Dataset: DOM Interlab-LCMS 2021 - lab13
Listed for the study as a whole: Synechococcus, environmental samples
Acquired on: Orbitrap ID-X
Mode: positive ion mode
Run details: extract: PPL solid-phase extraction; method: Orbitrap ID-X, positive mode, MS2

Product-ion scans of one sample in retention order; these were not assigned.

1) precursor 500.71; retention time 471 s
315.44 [36.4]; 357.49 [42.3]; 375.48 [40.3]; 375.52 [54.9]; 389.54 [51.7]
407.54 [42.4]; 407.57 [44.2]; 417.57 [66.2]; 421.57 [60.2]; 435.56 [48.7]
435.60 [99.4]; 449.59 [36.3]; 449.63 [54.7]; 449.66 [37.6]; 453.59 [63.3]
453.62 [56.2]; 467.62 [85.1]; 467.65 [100.0]; 467.69 [25.6]; 468.66 [40.7]
485.68 [39.4]; 486.69 [25.4]

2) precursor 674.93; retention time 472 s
95.14 [3.8]; 111.15 [4.2]; 113.17 [3.4]; 123.20 [3.2]; 173.54 [13.4]
173.55 [14.3]; 176.28 [12.9]; 177.27 [3.9]; 177.29 [7.9]; 205.29 [4.1]
215.32 [3.0]; 222.33 [3.2]; 234.90 [2.8]; 273.38 [3.0]; 344.46 [3.4]
361.13 [2.7]; 367.09 [2.7]; 385.61 [2.9]; 501.64 [3.5]; 571.78 [3.2]
586.94 [27.4]; 587.94 [5.5]; 592.77 [2.8]; 629.81 [2.9]; 674.97 [9.0]
675.04 [100.0]

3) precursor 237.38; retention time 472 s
55.07 [3.3]; 93.16 [13.9]; 107.19 [13.4]; 121.22 [12.0]; 131.22 [18.0]
133.23 [10.8]; 135.21 [21.3]; 149.24 [18.9]; 159.27 [25.8]; 163.24 [20.4]
177.23 [3.8]; 177.27 [38.2]; 177.30 [17.2]; 181.27 [12.1]; 191.30 [14.5]
219.36 [16.5]; 237.35 [21.8]; 237.38 [100.0]

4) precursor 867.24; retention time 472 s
93.20 [4.4]; 95.71 [5.0]; 97.87 [5.3]; 100.60 [3.8]; 100.71 [4.1]
103.41 [4.0]; 104.65 [4.4]; 105.25 [4.1]; 108.50 [3.9]; 109.30 [4.3]
112.59 [4.2]; 115.33 [4.1]; 120.86 [4.7]; 135.18 [5.6]; 139.91 [6.5]
144.86 [5.2]; 173.54 [100.0]; 226.07 [7.0]; 230.98 [6.6]; 245.36 [7.2]
265.00 [6.8]; 292.76 [6.3]; 298.04 [6.6]; 311.77 [7.2]; 343.93 [7.9]
381.53 [7.8]; 393.54 [7.4]; 419.58 [9.2]; 482.86 [7.1]; 534.41 [8.0]
814.09 [10.0]; 815.10 [8.1]; 867.33 [9.7]

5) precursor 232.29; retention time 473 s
95.18 [10.2]; 106.07 [4.7]; 109.21 [9.7]; 119.20 [13.5]; 123.20 [10.6]
137.23 [51.1]; 147.23 [4.0]; 150.10 [2.6]; 155.26 [5.5]; 165.25 [100.0]
169.29 [11.9]; 173.54 [7.4]; 183.28 [9.7]; 197.31 [35.2]; 201.31 [9.0]
215.34 [17.3]; 232.29 [34.7]; 232.33 [4.4]; 232.36 [3.6]

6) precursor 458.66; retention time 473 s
285.39 [28.7]; 317.45 [32.7]; 331.45 [42.8]; 345.47 [43.4]; 349.47 [35.5]
363.50 [64.3]; 377.53 [31.1]; 381.53 [37.5]; 391.53 [70.0]; 395.56 [30.3]
405.56 [40.4]; 405.59 [31.1]; 409.55 [84.7]; 423.58 [100.0]; 423.62 [40.2]
441.61 [67.4]; 441.71 [35.1]; 458.66 [22.2]; 458.71 [20.6]; 458.74 [19.6]

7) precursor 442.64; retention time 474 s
315.44 [25.8]; 329.46 [38.9]; 333.46 [30.4]; 347.46 [25.9]; 347.49 [53.3]
361.52 [29.5]; 365.52 [32.5]; 375.52 [55.1]; 379.55 [31.1]; 389.55 [36.3]
393.51 [34.6]; 393.54 [59.4]; 407.57 [100.0]; 407.61 [25.9]; 425.57 [36.2]
425.60 [65.5]; 442.73 [27.0]

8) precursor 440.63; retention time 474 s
317.45 [4.5]; 331.45 [4.7]; 345.48 [8.1]; 359.50 [4.4]; 363.50 [7.0]
373.50 [7.7]; 373.53 [4.6]; 377.53 [7.8]; 387.53 [4.3]; 387.56 [4.7]
391.53 [9.3]; 405.56 [13.3]; 405.59 [8.9]; 422.69 [3.3]; 423.58 [13.8]
423.62 [6.0]; 440.63 [7.1]; 440.66 [2.4]; 440.72 [100.0]

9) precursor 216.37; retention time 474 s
55.11 [8.9]; 69.14 [20.1]; 81.15 [12.8]; 93.16 [19.3]; 95.18 [11.5]
97.20 [14.3]; 121.22 [40.1]; 124.21 [8.5]; 137.23 [8.5]; 138.24 [35.2]
138.26 [14.3]; 139.25 [35.1]; 149.24 [9.4]; 156.29 [11.8]; 166.26 [32.5]
184.32 [100.0]

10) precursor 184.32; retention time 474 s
52.08 [4.6]; 55.07 [12.9]; 55.11 [73.3]; 61.97 [4.8]; 67.12 [29.4]
69.14 [94.4]; 79.13 [38.5]; 81.15 [39.2]; 85.04 [9.0]; 93.16 [58.2]
95.18 [38.9]; 96.92 [6.6]; 97.16 [27.9]; 97.20 [45.7]; 121.22 [99.8]
136.86 [5.7]; 138.24 [50.6]; 138.26 [64.6]; 139.25 [65.3]; 156.26 [29.0]
156.29 [27.7]; 184.32 [100.0]

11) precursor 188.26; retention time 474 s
62.12 [2.5]; 128.18 [8.9]; 146.20 [100.0]; 147.23 [3.7]; 174.23 [20.8]
188.26 [28.6]; 188.29 [5.9]

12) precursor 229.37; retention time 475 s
55.07 [4.9]; 83.17 [51.4]; 85.11 [4.8]; 93.16 [48.5]; 97.16 [28.9]
111.19 [100.0]; 113.21 [23.8]; 119.20 [38.6]; 133.23 [48.6]; 137.23 [37.4]
139.21 [60.3]; 143.25 [24.9]; 147.26 [26.1]; 155.26 [70.0]; 161.26 [70.1]
171.27 [84.5]; 179.28 [43.2]; 193.31 [28.0]
